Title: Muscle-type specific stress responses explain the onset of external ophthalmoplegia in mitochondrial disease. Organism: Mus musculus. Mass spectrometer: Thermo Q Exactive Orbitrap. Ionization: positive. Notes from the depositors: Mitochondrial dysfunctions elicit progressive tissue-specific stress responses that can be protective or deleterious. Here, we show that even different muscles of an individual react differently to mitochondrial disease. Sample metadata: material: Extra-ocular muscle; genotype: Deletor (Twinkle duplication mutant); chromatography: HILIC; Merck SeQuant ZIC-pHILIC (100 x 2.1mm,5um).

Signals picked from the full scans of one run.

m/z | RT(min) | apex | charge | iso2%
408.209 | 5.03 | 1.2e5 | - | -
268.123 | 5.05 | 1.2e6 | - | -
215.139 | 5.05 | 4.5e5 | - | -
166.079 | 5.05 | 3.2e5 | - | -
136.056 | 5.05 | 3.0e5 | - | -
178.072 | 5.05 | 2.4e5 | - | -
371.315 | 5.05 | 1.9e5 | - | -
90.091 | 5.05 | 1.7e5 | - | -
208.064 | 5.05 | 1.3e5 | - | -
71.012 | 5.05 | 1.2e5 | - | -
267.754 | 5.05 | 1.2e5 | - | -
131.090 | 5.05 | 1.0e5 | - | -
129.055 | 5.05 | 9.6e4 | - | -
276.180 | 5.07 | 1.2e6 | 1 | -
87.044 | 5.07 | 4.0e5 | - | -
133.049 | 5.07 | 2.3e5 | - | -
73.028 | 5.07 | 2.3e5 | - | -
162.113 | 5.07 | 1.7e5 | - | -
257.114 | 5.07 | 1.4e5 | - | -
135.054 | 5.07 | 1.2e5 | - | -
114.066 | 5.09 | 1.8e6 | - | -
82.053 | 5.09 | 1.6e6 | - | -
86.096 | 5.09 | 8.3e5 | - | -
112.087 | 5.09 | 7.2e5 | - | -
119.035 | 5.09 | 6.7e5 | - | -
102.091 | 5.09 | 6.1e5 | - | -
61.040 | 5.09 | 4.9e5 | - | -
167.091 | 5.09 | 4.6e5 | - | -
136.022 | 5.09 | 4.2e5 | - | -
72.081 | 5.09 | 3.5e5 | - | -
160.062 | 5.09 | 3.5e5 | - | -
158.081 | 5.09 | 3.3e5 | - | -
217.107 | 5.09 | 3.0e5 | - | -
73.065 | 5.09 | 2.3e5 | - | -
89.060 | 5.09 | 2.1e5 | - | -
99.055 | 5.09 | 1.9e5 | - | -
140.143 | 5.09 | 1.7e5 | - | -
140.071 | 5.09 | 1.4e5 | - | -
117.102 | 5.09 | 1.4e5 | - | -
268.455 | 5.09 | 1.3e5 | - | -
